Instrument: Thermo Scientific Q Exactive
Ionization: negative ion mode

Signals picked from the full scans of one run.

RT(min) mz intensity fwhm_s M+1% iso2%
2.54 746.167 1.0e5 8 52 43
2.54 672.148 1.0e5 6 48 35
2.54 188.951 9.7e4 5 - -
2.54 571.457 8.6e4 7 28 -
2.54 501.430 8.5e4 7 - -
2.54 253.123 7.8e4 6 - -
2.54 711.289 7.0e4 8 - -
2.54 669.530 6.6e4 8 47 -
2.54 605.478 5.9e4 7 50 -
2.54 671.546 5.7e4 8 - -
2.54 533.420 5.7e4 8 - -
2.54 711.447 4.3e4 6 - -
2.55 698.286 9.8e4 6 43 -
2.55 822.165 6.2e4 8 58 44
2.55 327.265 5.7e4 6 - -
2.55 120.045 5.1e4 8 - -
2.55 190.948 4.9e4 5 - -
2.56 135.045 1.9e5 75 - -
2.56 132.045 1.7e5 74 - -
2.56 74.990 1.1e5 7 - -
2.56 163.061 6.2e4 7 - -
2.56 729.588 5.1e4 8 - -
2.56 896.182 4.3e4 7 72 -
2.57 233.154 3.9e5 7 18 -
2.57 585.328 1.3e5 6 37 -
2.57 701.557 1.0e5 7 53 -
2.57 598.130 8.9e4 6 41 -
2.57 748.147 7.9e4 8 - -
2.57 698.295 6.4e4 9 - -
2.58 155.027 9.3e4 41 - -
2.58 120.020 5.1e4 79 - -
2.58 295.227 4.8e4 8 - -
2.59 269.212 4.0e5 5 13 -
2.59 431.087 3.2e5 6 21 19
2.59 76.970 2.6e5 33 - -
2.59 445.084 2.2e5 12 - -
2.59 168.030 1.7e5 6 - -
2.59 239.177 1.2e5 8 - -
2.59 524.111 7.8e4 8 - -
2.59 207.164 6.1e4 5 - -
2.59 226.061 4.8e4 11 - -
2.60 185.154 4.3e5 5 11 -
2.60 443.247 4.1e5 5 14 -
2.60 595.541 8.4e4 6 - -
2.60 99.009 7.4e4 6 - -
2.60 655.421 7.0e4 7 50 -
2.60 145.040 5.9e4 40 - -
2.60 390.239 5.8e4 6 - -
2.60 749.147 4.6e4 8 - -
2.60 387.061 4.5e4 6 - -
2.61 225.062 4.4e5 13 8 7
2.61 250.145 2.5e5 7 19 -
2.61 291.196 2.1e5 6 19 -
2.61 299.259 9.6e4 8 - -
2.61 537.147 9.3e4 5 26 -
2.61 365.117 6.6e4 6 - -
2.61 255.196 6.0e4 6 - -
2.62 165.108 1.4e5 4 - -
2.62 122.024 1.1e5 17 - -
2.62 674.128 9.0e4 7 55 34
2.62 147.012 8.5e4 8 - -
2.62 444.249 7.1e4 4 - -
2.62 165.894 5.6e4 8 - -
2.62 750.126 4.5e4 5 62 -
2.63 357.068 1.6e5 9 19 -
2.63 164.972 1.3e5 4 - -
2.63 96.977 8.9e4 35 - -
2.63 600.109 8.8e4 6 48 -
2.63 96.960 8.5e4 17 - -
2.63 141.914 6.1e4 3 - -
2.64 142.917 2.6e5 5 - -
2.64 283.080 2.4e5 7 - -
2.64 505.175 7.6e4 8 33 -
2.64 220.147 6.0e4 6 - -
2.65 140.919 2.0e5 5 - -
2.65 252.884 1.6e5 6 - -
2.65 191.107 8.3e4 20 - -
2.65 169.123 5.1e4 8 - -
2.65 120.016 5.1e4 35 - -
2.65 72.009 4.9e4 72 - -
2.65 249.051 4.9e4 3 - -
2.65 143.912 4.6e4 7 - -
2.65 119.976 4.3e4 9 - -
2.66 115.040 4.2e5 5 10 -
2.66 74.990 3.4e5 3 - -
2.66 254.882 2.0e5 6 - -
2.66 270.207 8.6e4 5 - -
2.66 180.030 7.7e4 25 - -
2.66 502.419 6.2e4 5 - -
2.66 444.250 4.9e4 4 - -
2.66 185.118 4.8e4 19 - -
2.67 179.035 3.1e5 11 12 -
2.67 92.021 1.7e5 6 - -
2.67 537.201 1.3e5 7 - -
2.67 474.387 1.2e5 4 - -
2.67 376.074 1.0e5 3 - -
2.67 526.090 1.0e5 4 - -
2.67 450.092 9.4e4 6 - -
2.67 336.327 9.4e4 5 - -
2.67 349.055 8.9e4 4 - -
2.67 436.040 8.1e4 3 - -
2.67 339.326 6.8e4 5 - -
2.67 327.094 6.2e4 2 - -
2.67 341.073 5.8e4 8 - -
2.67 510.058 5.2e4 6 - -
2.67 75.962 5.1e4 3 - -
2.67 226.007 5.0e4 6 - -
2.67 155.107 4.7e4 8 - -
2.68 241.039 3.6e5 6 - -
2.68 387.097 3.5e5 12 24 38
2.68 281.106 3.4e5 6 - -
2.68 225.007 2.9e5 9 - -
2.68 150.009 2.6e5 11 - -
2.68 93.001 2.2e5 5 - -
2.68 463.095 1.7e5 5 30 -
2.68 521.082 1.6e5 10 35 -
2.68 213.149 1.6e5 9 - -
2.68 317.072 1.5e5 6 - -
2.68 507.084 1.4e5 7 - -
2.68 221.104 1.2e5 82 - -
2.68 91.957 1.2e5 6 - -
2.68 267.054 1.2e5 7 - -
2.68 253.144 1.1e5 3 - -
2.68 581.049 8.7e4 2 - -
2.68 416.022 8.4e4 3 - -
2.68 196.025 8.1e4 10 - -
2.68 369.051 8.0e4 2 - -
2.68 194.905 7.6e4 7 - -
2.68 446.083 7.4e4 10 - -
2.68 247.170 7.4e4 5 - -
2.68 301.040 6.8e4 2 - -
2.68 361.064 6.3e4 6 - -
2.68 505.051 5.4e4 3 - -
2.68 156.103 5.4e4 3 - -
2.68 150.002 5.2e4 75 - -
2.68 373.275 4.7e4 3 - -
2.68 209.154 4.5e4 9 - -
2.68 493.032 4.4e4 5 - -
2.69 227.165 4.1e5 7 18 -
2.69 242.056 3.5e5 2 - -
2.69 211.134 3.5e5 5 17 -
2.69 210.931 9.2e4 3 - -
2.69 390.075 9.1e4 4 - -
2.69 467.255 8.1e4 3 - -
2.69 200.093 8.0e4 6 - -
2.69 465.258 7.1e4 4 - -
2.69 112.971 6.7e4 6 - -
2.69 159.102 5.6e4 9 - -
2.69 239.165 5.2e4 5 - -
2.70 283.114 3.4e5 7 - -
2.70 208.934 3.0e5 5 - -
2.70 454.170 2.8e5 4 - -
2.70 222.923 2.5e5 11 - -
2.70 167.020 1.5e5 6 - -
2.70 357.014 1.4e5 7 - -
2.70 431.032 1.3e5 4 - -
2.70 529.447 1.3e5 3 - -
2.70 449.042 8.0e4 5 - -
2.70 224.165 7.9e4 3 - -
2.70 95.952 7.2e4 9 - -
2.70 377.039 7.1e4 4 - -
2.70 148.040 6.9e4 14 - -
2.70 214.145 6.3e4 5 - -
2.71 521.170 4.4e5 6 - -
2.71 404.301 3.2e5 7 - -
2.71 456.169 3.1e5 3 - -
2.71 267.090 3.0e5 16 - -
2.71 457.225 1.8e5 2 - -
2.71 498.274 1.6e5 3 - -
2.71 539.251 1.6e5 5 - -
2.71 271.228 1.5e5 6 - -
2.71 302.165 1.0e5 3 - -
2.71 168.066 7.8e4 3 - -
2.71 156.005 4.3e4 78 - -
2.72 715.608 4.4e5 6 - -
2.72 389.076 3.8e5 6 - -
2.72 421.308 3.2e5 6 - -
2.72 110.958 2.4e5 8 - -
2.72 423.305 1.7e5 5 - -
2.72 397.280 1.5e5 6 - -
2.72 312.299 1.5e5 6 - -
2.72 163.896 1.4e5 4 - -
2.72 467.243 1.2e5 3 - -
2.72 192.048 9.6e4 5 - -
2.72 497.126 9.4e4 6 - -
2.72 524.144 9.2e4 3 - -
2.72 284.420 9.1e4 6 - -
2.72 78.941 9.0e4 9 - -
2.72 77.453 4.7e4 4 - -
2.72 180.041 4.3e4 11 - -
2.72 121.014 4.3e4 20 - -
2.73 300.026 2.9e5 9 - -
2.73 253.075 2.5e5 4 - -
2.73 164.035 2.2e5 6 - -
2.73 237.149 1.8e5 5 - -
2.73 250.002 1.6e5 6 - -
2.73 120.016 1.2e5 3 - -
2.73 237.044 1.1e5 3 - -
2.74 373.062 2.6e5 6 - -
2.74 130.944 2.2e5 8 - -
2.74 722.597 2.1e5 6 - -
2.74 227.022 1.3e5 6 - -
2.74 74.989 5.6e4 4 - -
2.74 225.999 5.5e4 6 - -
2.75 688.581 4.0e5 6 - -
2.75 115.920 3.9e5 16 - -
2.75 431.337 2.9e5 7 - -
2.75 400.306 2.2e5 6 - -
2.75 716.612 2.1e5 6 - -
2.75 137.986 1.7e5 4 - -
2.75 206.009 1.4e5 3 - -
2.75 333.091 1.4e5 4 - -
2.75 92.050 1.3e5 3 - -
2.75 393.525 1.3e5 7 - -
2.75 422.312 1.2e5 2 - -
2.75 85.999 1.1e5 16 - -
2.75 441.230 5.7e4 2 - -
2.75 116.921 4.5e4 14 - -
2.76 666.535 4.2e5 6 - -
2.76 116.928 3.5e5 9 - -
2.76 372.275 3.2e5 5 25 -
2.76 269.248 2.9e5 7 - -
2.76 410.198 2.4e5 5 - -
2.76 100.737 2.0e5 7 - -
2.76 415.306 1.7e5 7 - -
2.76 479.126 1.6e5 7 - -
2.76 163.076 1.5e5 3 - -
2.76 203.082 1.4e5 4 - -
2.76 393.026 1.3e5 4 - -
2.76 100.933 1.3e5 4 - -
2.76 300.080 1.1e5 6 - -
2.76 284.114 6.6e4 7 - -
2.76 373.260 3.7e5 8 - -
2.76 265.074 3.3e5 39 - -
2.76 243.053 3.2e5 7 - -
2.76 597.367 1.7e5 6 - -
2.76 393.029 1.5e5 8 - -
2.76 256.105 1.4e5 2 - -
2.76 166.983 1.4e5 7 - -
2.76 391.050 1.3e5 6 - -
2.76 75.145 1.3e5 4 - -
2.76 512.268 1.3e5 4 - -
2.76 127.003 1.1e5 5 - -
2.76 99.926 7.2e4 19 - -
2.76 379.262 6.7e4 6 - -
2.76 173.118 6.6e4 8 - -
2.76 122.975 5.9e4 8 - -
2.77 358.304 3.6e5 8 - -
2.77 401.291 3.5e5 8 37 -
2.77 569.335 2.0e5 3 - -
2.77 405.313 1.3e5 6 - -
2.77 417.420 1.2e5 4 - -
2.77 365.469 1.1e5 4 - -
2.78 371.280 3.8e5 6 - -
2.78 376.270 2.5e5 8 - -
2.78 459.332 2.4e5 6 - -
2.78 429.194 2.2e5 8 - -
2.78 375.024 1.8e5 7 - -
2.78 361.479 6.4e4 7 - -
2.78 301.077 5.4e4 8 - -
2.78 242.103 5.0e4 3 - -
2.80 407.256 3.2e5 6 - -
2.80 501.415 2.5e5 6 36 -
2.80 200.137 1.2e5 4 - -
2.80 365.024 1.0e5 6 - -
2.80 97.450 1.0e5 5 - -
2.80 689.584 9.2e4 6 - -
2.80 412.342 8.2e4 5 - -
2.81 297.243 3.1e5 7 25 -
2.81 389.379 2.7e5 8 - -
2.81 142.087 2.6e5 2 - -
2.81 225.007 2.4e5 7 - -
2.81 470.242 2.1e5 6 - -
2.81 215.014 1.5e5 9 - -
2.81 409.254 1.3e5 2 - -
2.81 771.504 1.2e5 6 - -
2.81 496.239 8.4e4 3 - -
2.82 283.418 2.2e5 8 - -
2.82 511.219 1.8e5 8 - -
2.82 215.128 1.5e5 5 - -
2.82 224.165 8.7e4 2 - -
2.82 437.304 7.9e4 3 - -
2.82 374.262 7.6e4 7 - -
2.82 385.045 7.3e4 5 - -
2.82 78.941 5.7e4 12 - -
2.83 315.058 4.3e5 7 - -
2.83 279.123 4.0e5 6 21 -
2.83 255.103 3.5e5 3 - -
2.83 238.942 3.5e5 3 - -
2.83 165.055 2.1e5 6 - -
2.83 91.021 2.0e5 4 - -
2.83 743.473 1.9e5 4 46 -
2.83 213.051 1.9e5 7 - -
2.83 210.931 1.2e5 6 - -
2.83 145.050 1.2e5 6 - -
2.83 138.056 1.1e5 18 - -
2.83 495.120 1.1e5 6 - -
2.83 255.171 1.0e5 5 - -
2.83 457.186 9.9e4 5 - -
2.83 476.192 9.8e4 6 - -
2.83 315.254 8.4e4 6 - -
2.83 149.060 8.1e4 8 - -
2.83 185.118 7.8e4 16 - -
2.83 217.011 7.5e4 5 - -
2.83 293.176 7.2e4 7 - -
2.83 433.011 6.4e4 5 - -
2.83 136.991 6.4e4 36 - -
2.83 391.545 5.8e4 7 - -
2.83 80.940 5.7e4 3 - -
2.84 333.228 3.5e5 5 18 -
2.84 91.022 2.7e5 3 - -
2.84 114.936 2.2e5 11 - -
2.84 118.030 2.0e5 10 - -
2.84 443.223 1.8e5 3 - -
2.84 461.348 1.7e5 6 - -
2.84 136.015 1.5e5 6 - -
2.84 499.374 9.6e4 3 - -
2.84 352.213 8.5e4 12 - -
2.84 235.181 8.0e4 27 - -
2.84 317.054 7.5e4 5 - -
2.84 269.088 6.7e4 6 - -
2.84 80.893 6.6e4 5 - -
2.84 95.952 5.6e4 4 - -
2.84 318.167 5.4e4 4 - -
2.84 100.992 5.2e4 6 - -
2.84 112.015 5.0e4 7 - -
2.85 202.051 2.3e5 6 - -
2.85 106.041 1.7e5 2 - -
2.85 146.061 1.4e5 5 - -
2.85 436.291 9.8e4 5 - -
2.85 133.066 8.4e4 3 - -
2.85 487.173 8.3e4 4 - -
2.85 209.067 7.2e4 5 - -
2.85 316.057 7.0e4 4 - -
2.85 119.025 6.8e4 10 - -
2.85 91.030 5.8e4 6 - -
2.85 300.030 5.3e4 5 - -
2.86 91.022 1.9e5 3 - -
2.86 136.026 1.5e5 7 - -
2.86 421.154 1.4e5 3 - -
2.86 403.269 1.4e5 5 - -
2.86 191.107 6.4e4 16 - -
2.86 183.066 6.2e4 5 - -
2.86 171.012 5.5e4 9 - -
2.86 250.981 5.4e4 12 - -
2.86 116.921 5.1e4 5 - -
2.86 155.071 4.6e4 13 - -
2.86 423.152 4.5e4 2 - -
2.86 197.118 4.5e4 5 - -
2.86 256.367 4.5e4 6 - -
2.87 208.934 2.6e5 10 - -
2.87 218.045 2.5e5 6 - -
2.87 154.947 2.2e5 17 - -
2.87 132.045 1.8e5 7 - -
2.87 130.066 1.4e5 6 - -
2.87 299.259 1.2e5 5 - -
2.87 301.005 1.2e5 5 - -
2.87 107.050 1.1e5 13 - -
2.87 409.272 1.1e5 4 - -
2.87 96.977 1.1e5 12 - -
2.87 467.102 1.1e5 3 - -
2.87 166.014 9.7e4 9 - -
2.87 196.025 8.6e4 6 - -
2.87 451.306 8.0e4 3 - -
2.87 163.015 7.2e4 9 - -
2.87 241.217 7.1e4 11 - -
2.87 465.104 6.6e4 5 - -
2.87 275.045 6.4e4 9 - -
2.87 162.019 5.8e4 5 - -
2.87 156.066 5.5e4 3 - -
2.87 529.461 5.4e4 7 - -
2.87 159.102 4.8e4 6 - -
2.87 453.221 4.3e4 3 - -
2.87 411.269 4.3e4 3 - -
2.88 445.199 4.6e5 5 22 -
2.88 373.295 1.5e5 3 - -
2.88 391.289 1.3e5 2 - -
2.88 448.173 1.2e5 6 - -
2.88 221.104 1.0e5 19 - -
2.88 108.021 9.2e4 10 - -
2.88 355.168 7.4e4 5 - -
2.88 122.024 7.1e4 14 - -
2.88 112.999 4.9e4 7 - -
2.88 454.051 4.9e4 4 - -
2.88 95.010 4.6e4 8 - -
2.89 385.178 1.1e5 5 - -
2.89 445.186 6.6e4 6 - -
2.89 110.024 5.8e4 11 - -
2.89 201.113 5.7e4 7 - -
2.89 98.949 5.4e4 18 - -
2.89 145.087 5.2e4 4 - -
2.89 177.996 4.3e4 4 - -
2.89 141.092 4.2e4 14 - -
2.90 84.009 6.6e4 5 - -
2.91 154.014 3.9e5 18 8 -
2.92 226.061 4.6e5 6 7 5
2.92 389.539 1.2e5 11 - -
2.92 150.009 7.5e4 6 - -
2.92 144.066 7.2e4 30 - -
2.92 405.285 5.6e4 7 - -
